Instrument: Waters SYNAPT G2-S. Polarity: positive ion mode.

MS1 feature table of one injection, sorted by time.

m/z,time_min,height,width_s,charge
193.123,4.89,4.2e2,7,-
289.106,4.89,3.3e2,5,-
271.191,4.89,3.2e2,5,-
235.132,4.89,3.2e2,10,-
475.122,4.91,6.5e2,6,-
293.137,4.91,6.0e2,6,-
214.918,4.91,4.4e2,11,-
159.956,4.91,3.1e2,14,-
144.992,4.92,8.9e2,103,-
164.107,4.94,6.4e2,5,-
441.202,4.94,4.8e2,4,-
232.095,4.94,4.5e2,5,-
411.162,4.96,1.2e3,6,1
107.050,4.96,5.8e2,5,-
150.092,4.96,5.3e2,4,-
427.133,4.96,3.3e2,4,-
209.117,4.98,1.4e3,7,1
153.055,4.98,1.2e3,5,-
251.162,4.98,9.6e2,6,-
440.248,4.98,8.0e2,5,-
191.107,4.98,4.7e2,5,-
445.204,4.99,9.1e2,4,-
194.118,4.99,7.0e2,8,-
230.118,4.99,6.5e2,5,-
295.102,4.99,3.5e2,4,-
200.128,5.03,2.8e3,5,1
396.238,5.03,1.1e3,6,1
125.096,5.03,3.6e2,5,-
298.106,5.03,3.4e2,5,-
222.112,5.04,3.2e2,5,-
345.157,5.04,2.9e2,12,-
237.148,5.06,8.0e2,5,-
342.227,5.06,6.7e2,5,-
219.138,5.06,5.0e2,5,-
411.191,5.06,2.9e2,5,-
267.157,5.08,4.3e2,6,-
241.075,5.10,2.7e3,9,-
443.195,5.10,1.6e3,7,-
301.107,5.10,1.5e3,8,-
223.064,5.10,5.7e2,6,-
459.166,5.10,4.5e2,3,-
225.109,5.14,5.4e3,8,-
384.145,5.14,7.7e2,9,-
165.127,5.14,7.4e2,4,-
247.092,5.14,7.4e2,8,-
240.159,5.16,2.2e3,5,-
271.096,5.18,3.9e3,5,-
447.128,5.18,2.4e3,5,-
400.110,5.18,5.1e2,10,-
362.163,5.21,1.1e3,12,-
285.075,5.23,6.2e3,4,-
505.096,5.28,1.4e3,4,-
175.148,5.31,4.6e3,5,-
193.159,5.33,6.0e3,4,-
121.102,5.33,4.1e3,5,-
267.136,5.33,2.4e3,4,-
241.075,5.33,2.0e3,5,-
301.107,5.35,8.6e2,9,-
225.110,5.36,2.3e3,5,-
416.301,5.44,1.5e3,4,-
727.361,5.46,5.9e2,4,-
372.167,5.48,7.7e2,4,-
339.053,5.53,1.9e3,10,-
372.237,5.53,6.7e2,6,-
265.141,5.56,4.0e3,3,-
367.021,5.58,9.5e2,15,-
361.004,5.60,3.3e3,14,1
177.164,5.60,2.0e3,9,-
213.021,5.60,9.0e2,8,-
358.258,5.60,5.8e2,9,-
344.152,5.62,3.6e3,6,-
421.036,5.63,1.3e3,16,-
209.117,5.65,2.2e3,9,-
123.117,5.65,4.8e2,11,-
243.101,5.68,6.5e3,10,1
123.044,5.68,4.8e3,14,-
133.065,5.68,2.1e3,10,-
107.049,5.68,1.9e3,11,-
265.083,5.68,1.4e3,11,-
175.148,5.68,5.1e2,7,-
121.101,5.70,7.4e2,14,-
244.154,5.71,6.5e3,4,1
226.144,5.71,1.4e3,4,-
127.112,5.71,8.8e2,4,-
263.164,5.71,8.8e2,8,-
236.168,5.71,8.7e2,15,-
249.147,5.71,4.8e2,8,-
285.075,5.73,4.4e3,4,-
266.136,5.73,4.0e3,6,-
279.157,5.75,5.0e3,4,-
221.153,5.75,1.2e3,8,-
133.101,5.75,8.2e2,11,-
109.101,5.76,1.0e3,10,-
1174.644,5.83,6.7e3,5,-
1035.903,5.83,6.4e3,6,-
932.912,5.83,6.3e3,4,-
1103.842,5.83,6.3e3,6,-
1043.237,5.83,5.9e3,7,-
1105.489,5.83,5.4e3,7,-
1174.390,5.83,4.5e3,9,-
